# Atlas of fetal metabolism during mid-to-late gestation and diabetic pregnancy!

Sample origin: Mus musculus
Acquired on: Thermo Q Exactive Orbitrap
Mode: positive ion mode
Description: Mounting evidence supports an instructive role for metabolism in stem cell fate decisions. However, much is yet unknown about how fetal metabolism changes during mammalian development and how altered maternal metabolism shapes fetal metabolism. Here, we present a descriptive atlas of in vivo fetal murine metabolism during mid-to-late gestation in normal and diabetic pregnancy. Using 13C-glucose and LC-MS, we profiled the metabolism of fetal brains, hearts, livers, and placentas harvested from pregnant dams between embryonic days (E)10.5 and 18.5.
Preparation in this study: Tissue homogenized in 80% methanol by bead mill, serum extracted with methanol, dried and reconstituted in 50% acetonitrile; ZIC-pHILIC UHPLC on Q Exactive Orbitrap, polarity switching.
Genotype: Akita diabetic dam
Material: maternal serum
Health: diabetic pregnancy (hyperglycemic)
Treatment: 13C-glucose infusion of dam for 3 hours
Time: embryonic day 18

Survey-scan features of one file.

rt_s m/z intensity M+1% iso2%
563 415.0305 3.6e4 - -
563 729.0908 3.5e4 - -
566 205.1177 1.8e5 - -
566 434.9897 6.7e4 - -
566 337.0481 5.8e4 - -
566 257.1519 3.8e4 - -
566 317.0702 2.8e4 - -
569 212.0840 8.2e4 - -
572 265.1106 2.1e5 - -
572 114.0538 7.4e4 - -
575 88.0380 3.3e5 - -
575 354.0390 2.6e5 - -
575 607.1541 2.3e5 - -
578 623.1311 3.4e5 - -
578 146.0429 2.9e5 - -
578 132.0613 2.8e5 - -
578 346.0086 2.1e5 - -
578 429.9787 2.0e5 - -
578 132.0574 1.4e5 - -
578 629.1022 1.4e5 - -
578 160.0525 9.5e4 - -
581 722.0650 3.2e5 - -
581 102.0522 2.3e5 - -
581 73.5243 1.9e5 - -
581 114.0548 1.9e5 - -
581 292.6970 1.6e5 - -
581 877.2702 1.6e5 - -
581 88.0364 1.0e5 - -
581 915.2220 9.4e4 - -
581 91.2859 9.3e4 - -
581 70.0643 9.0e4 - -
584 276.1551 3.2e5 - -
584 212.0866 2.4e5 - -
584 315.0598 2.4e5 - -
584 86.0592 1.3e5 - -
584 101.0464 9.2e4 - -
584 73.3992 8.6e4 - -
584 250.0382 7.9e4 - -
584 86.0549 4.7e4 - -
588 304.1604 2.0e5 - -
588 235.0922 8.5e4 - -
591 684.2565 2.1e5 - -
591 217.0813 7.9e4 - -
594 212.1267 7.8e4 - -
594 198.0968 4.7e4 - -
594 119.0895 4.4e4 - -
600 371.0744 1.5e5 - -
600 204.1470 7.0e4 - -
600 616.1754 6.7e4 - -
600 203.1184 3.3e4 - -
604 504.1832 3.7e5 21 -
604 212.1305 5.1e4 - -
604 158.1172 4.8e4 - -
604 90.0553 3.9e4 - -
607 607.1692 2.4e5 - -
607 238.0370 7.3e4 - -
607 372.0699 3.8e4 - -
610 309.1648 2.0e5 17 -
610 629.1496 1.2e5 - -
610 613.1573 8.8e4 - -
610 256.1644 7.6e4 - -
610 147.0760 7.2e4 - -
610 188.1151 5.4e4 - -
610 124.0868 5.2e4 - -
610 375.2227 4.9e4 - -
610 212.0860 3.4e4 - -
610 78.7689 3.1e4 - -
613 367.1333 2.6e5 13 -
613 112.0870 1.1e5 - -
613 194.0655 8.0e4 - -
613 177.0388 4.7e4 - -
613 257.1521 4.1e4 - -
613 180.0861 3.7e4 - -
613 240.1415 3.2e4 - -
613 283.2812 2.9e4 - -
613 237.1954 2.4e4 - -
613 263.0862 2.4e4 - -
613 394.1438 2.1e4 - -
613 180.1589 2.0e4 - -
617 435.0273 6.2e4 - -
617 370.0965 6.2e4 - -
617 212.1776 4.6e4 - -
617 158.1535 2.3e4 - -
617 178.0350 1.5e4 - -
617 169.1331 1.3e4 - -
620 103.0867 7.9e4 - -
620 625.9125 2.7e4 - -
620 523.0836 2.3e4 - -
620 116.1070 2.2e4 - -
620 162.0756 2.1e4 - -
620 231.1156 1.9e4 - -
623 363.0140 8.9e4 - -
623 230.9944 8.8e4 - -
623 235.9498 8.0e4 - -
623 478.0079 6.3e4 - -
623 193.9876 4.9e4 - -
623 268.9498 2.7e4 - -
623 249.0707 2.4e4 - -
623 125.0708 2.2e4 - -
623 465.9464 1.7e4 - -
623 191.0327 1.5e4 - -
623 717.9058 1.5e4 - -
623 174.1120 1.4e4 - -
623 211.0044 1.2e4 - -
623 157.1219 9.3e3 - -
623 149.0827 8.5e3 - -
626 252.9763 3.3e5 - -
626 133.0275 3.3e5 - -
626 137.9828 2.8e5 - -
626 176.9610 1.1e5 - -
626 367.9695 8.8e4 - -
626 371.0186 7.5e4 - -
626 593.0012 6.5e4 - -
626 597.9567 5.2e4 - -
626 153.9567 4.9e4 - -
626 482.9635 4.8e4 - -
626 250.0166 4.5e4 - -
626 372.9250 3.9e4 - -
626 240.9050 3.8e4 - -
626 942.9367 3.4e4 - -
626 712.9500 3.2e4 - -
626 254.9720 3.0e4 - -
626 388.0451 2.7e4 - -
626 306.0256 2.5e4 - -
626 273.9058 2.2e4 - -
626 120.9565 2.1e4 - -
626 602.9122 2.1e4 - -
626 469.0331 2.1e4 - -
626 179.0092 2.1e4 - -
626 460.9906 1.9e4 - -
626 135.0232 1.8e4 - -
626 331.0733 1.8e4 - -
626 219.9837 1.5e4 - -
626 580.9396 1.5e4 - -
626 575.9846 1.4e4 - -
626 143.1062 1.3e4 - -
626 212.1366 1.2e4 - -
626 168.1226 1.2e4 - -
626 278.9091 1.0e4 - -
629 257.9315 1.1e5 - -
629 158.9121 4.0e4 - -
629 212.0584 3.6e4 - -
629 183.9646 2.5e4 - -
629 487.9187 1.9e4 - -
629 278.8609 1.9e4 - -
629 310.9811 1.8e4 - -
629 846.3039 1.8e4 - -
629 142.0859 1.3e4 - -
629 202.9573 1.3e4 - -
629 139.9786 1.3e4 - -
629 246.1327 1.2e4 - -
629 447.0361 1.1e4 - -
629 118.0685 9.6e3 - -
633 142.9382 1.5e5 - -
633 192.0497 6.5e4 22 -
633 198.9429 4.7e4 - -
633 262.8872 4.3e4 - -
633 205.1290 3.2e4 - -
633 354.0251 1.8e4 - -
636 376.1223 7.2e4 19 -
636 171.1373 1.4e4 - -
636 257.1483 1.3e4 - -
636 381.0776 1.3e4 - -
636 176.0919 1.2e4 - -
636 160.1328 8.5e3 - -
636 86.0968 8.1e3 - -
640 471.2166 5.4e4 20 -
640 210.0922 5.2e4 - -
640 238.0913 4.9e4 - -
640 449.9576 4.4e4 - -
640 445.0021 4.3e4 22 -
640 296.0965 3.9e4 - -
640 210.0708 3.0e4 - -
640 330.0084 2.9e4 - -
640 175.1437 2.8e4 - -
640 215.0485 2.8e4 - -
640 215.0032 2.1e4 - -
640 293.2238 1.6e4 - -
640 215.1633 1.0e4 - -
640 251.0689 9.7e3 - -
640 146.1171 6.8e3 - -
640 342.1686 6.7e3 - -
643 230.9894 3.9e5 26 15
643 213.0703 3.5e5 - -
643 147.0284 3.1e5 20 14
643 407.0416 2.5e5 - -
643 218.0255 2.5e5 - -
643 151.6252 1.6e5 22 -
643 194.0371 1.5e5 - -
643 268.0652 1.5e5 - -
643 175.0233 1.4e5 - -
643 408.0449 1.3e5 - -
643 139.0022 1.2e5 - -
643 334.9640 1.0e5 24 18
643 214.0738 9.8e4 23 -
643 195.0406 9.4e4 - -
643 129.0180 7.7e4 - -
643 266.9654 7.2e4 - -
643 308.0899 6.8e4 - -
643 219.0290 6.7e4 25 -
643 120.0654 6.2e4 - -
643 410.0515 6.2e4 - -
643 172.1156 6.2e4 12 -
643 269.0687 5.0e4 - -
643 256.0418 3.9e4 - -
643 314.0526 3.8e4 - -
643 176.0265 3.7e4 - -
643 157.0127 3.6e4 - -
643 283.9920 3.5e4 - -
643 196.0439 3.4e4 - -
643 526.9901 3.2e4 - -
643 270.0720 3.0e4 - -
643 140.0055 2.7e4 - -
643 228.1223 2.5e4 - -
643 177.0300 2.4e4 - -
643 288.9475 2.2e4 - -
643 350.9378 2.1e4 - -
643 141.0089 2.0e4 - -
643 393.9996 2.0e4 - -
643 130.0213 1.7e4 - -
643 136.0424 1.7e4 - -
643 673.2268 1.6e4 - -
643 269.9757 1.6e4 - -
643 314.0332 1.6e4 - -
643 426.1023 1.5e4 - -
643 398.9548 1.5e4 - -
643 392.0100 1.3e4 - -
643 186.1062 1.3e4 - -
643 288.0370 1.0e4 - -
643 262.1427 8.8e3 - -
643 148.0600 7.9e3 - -
643 171.0885 7.6e3 - -
643 198.1119 7.5e3 - -
643 136.0754 6.6e3 - -
646 409.0480 1.1e5 - -
646 509.1705 7.4e4 15 -
646 214.9819 3.6e4 - -
646 214.9316 3.4e4 - -
646 411.0548 3.0e4 - -
646 233.9993 2.2e4 - -
646 409.0180 1.5e4 - -
646 302.2424 1.3e4 - -
646 215.0971 1.3e4 - -
646 191.1102 1.1e4 - -
646 235.0025 1.0e4 - -
646 292.9922 8.7e3 - -
646 411.0244 6.8e3 - -
646 369.2480 6.3e3 - -
649 429.0233 7.0e4 - -
649 253.0455 4.9e4 - -
649 133.1115 3.6e4 - -
649 213.1201 2.9e4 - -
649 445.0715 1.8e4 - -
649 531.1529 1.1e4 - -
649 269.0195 9.9e3 - -
653 133.0555 6.7e4 9 -
653 136.1067 5.2e4 - -
653 430.0268 3.5e4 - -
653 431.0297 2.8e4 - -
653 363.1527 1.9e4 - -
653 133.0902 1.8e4 - -
653 116.0370 1.6e4 - -
653 179.1279 1.1e4 - -
653 133.0885 9.8e3 - -
653 115.0535 6.2e3 - -
656 347.1045 8.0e4 39 22
656 344.1834 7.5e4 20 -
656 177.0864 4.7e4 - -
656 357.2480 3.8e4 19 -
656 265.1859 2.7e4 - -
656 70.0657 2.6e4 - -
656 561.1129 1.7e4 - -
656 432.0334 1.5e4 44 -
656 137.1101 1.3e4 - -
656 425.1861 1.1e4 - -
656 119.0805 1.0e4 - -
656 385.1449 8.4e3 - -
656 266.0319 5.3e3 - -
656 410.9976 4.6e3 - -
656 145.0491 4.1e3 - -
659 155.0786 2.1e5 9 5
659 163.1072 8.4e4 6 -
659 133.0796 7.7e4 8 -
659 133.0862 2.2e4 - -
659 116.0566 1.6e4 - -
659 467.0640 1.3e4 - -
659 373.2430 1.3e4 - -
659 185.0888 1.0e4 - -
659 451.0048 8.8e3 - -
659 177.1228 7.7e3 - -
659 115.0731 6.5e3 - -
659 138.0522 5.1e3 - -
663 236.9972 1.4e5 26 17
663 266.1587 5.6e4 12 -
663 252.9709 2.7e4 26 18
663 171.0526 1.8e4 - -
663 253.0547 1.1e4 - -
663 369.0864 1.1e4 - -
663 218.1491 9.5e3 - -
663 133.1188 9.4e3 - -
663 448.0839 8.9e3 - -
663 240.0074 7.2e3 - -
666 378.1125 1.5e4 - -
666 334.9735 1.4e4 - -
670 133.1121 4.3e4 - -
670 258.9790 1.7e4 - -
670 356.9552 9.5e3 - -
670 113.0710 4.2e3 - -
670 373.0133 3.8e3 - -
673 189.1340 2.6e5 7 -
673 177.0605 3.7e4 - -
673 133.0574 3.3e4 - -
673 275.0367 1.2e4 - -
673 217.0528 8.9e3 - -
673 337.0602 6.6e3 - -
673 81.0174 5.7e3 - -
673 150.0262 5.3e3 - -
673 113.0597 4.8e3 - -
673 146.0266 4.1e3 - -
673 91.0539 4.1e3 - -
676 375.1358 3.1e4 37 18
676 205.1176 1.2e4 - -
676 199.0836 1.0e4 - -
676 397.1178 8.1e3 - -
676 280.0474 7.9e3 - -
676 359.0628 7.7e3 - -
676 154.0857 4.8e3 - -
676 218.1379 4.6e3 - -
676 113.1074 4.5e3 - -
676 235.1168 4.1e3 - -
676 174.1483 3.5e3 - -
680 183.1099 1.7e5 8 -
680 372.2146 5.6e4 13 -
680 205.0917 4.9e4 - -
680 161.1491 4.2e4 - -
680 281.0860 3.8e4 - -
680 161.1818 3.7e4 - -
680 161.0724 3.6e4 - -
680 162.1251 2.7e4 - -
680 144.1014 2.5e4 - -
680 161.1224 2.4e4 - -
680 161.1350 2.3e4 - -
680 161.1005 1.5e4 - -
680 303.0679 1.4e4 - -
680 330.0715 7.8e3 - -
680 212.0527 7.6e3 - -
680 221.0654 6.2e3 - -
680 289.1492 5.6e3 - -
680 216.0657 5.0e3 - -
680 259.9824 4.3e3 - -
680 296.2571 3.8e3 - -
680 286.2002 3.8e3 - -
680 181.0894 3.8e3 - -
683 161.1512 3.4e4 - -
683 188.1387 7.9e3 - -
683 212.0807 7.0e3 - -
683 315.1571 6.5e3 - -
683 183.1013 5.9e3 - -
683 236.8984 5.7e3 - -
683 353.0250 5.4e3 - -
683 189.1224 5.2e3 - -
683 273.9591 5.0e3 - -
683 201.1228 4.8e3 - -
683 198.1483 4.7e3 - -
683 201.1116 4.7e3 - -
683 196.1174 4.6e3 - -
683 149.0827 4.6e3 - -
683 117.1386 4.5e3 - -
683 162.1120 4.5e3 - -
687 250.0370 6.3e4 14 7
687 261.1200 1.5e4 - -
687 188.1751 8.8e3 - -
687 136.0613 5.7e3 - -
687 218.9869 5.6e3 - -
687 191.1100 5.3e3 - -
687 280.9340 5.3e3 - -
687 84.0447 4.5e3 - -
691 193.0941 3.5e4 - -
691 319.1598 2.0e4 - -
691 203.1497 1.8e4 - -
691 272.0188 1.8e4 - -
691 157.1696 1.7e4 - -
691 160.1076 1.5e4 - -
691 132.1128 1.5e4 - -
691 240.9240 1.2e4 - -
691 197.0162 1.0e4 - -
691 354.0345 1.0e4 - -
691 242.9063 9.3e3 - -
691 410.0297 9.2e3 - -
691 300.8905 9.1e3 - -
691 375.9366 7.5e3 - -
691 202.0679 6.9e3 - -
691 276.9195 6.2e3 - -
691 183.9740 5.7e3 - -
691 274.2728 4.8e3 - -
691 346.9804 4.7e3 - -
691 274.9929 4.5e3 - -
691 246.9210 4.5e3 - -
691 253.1789 4.4e3 - -
691 224.1274 4.4e3 - -
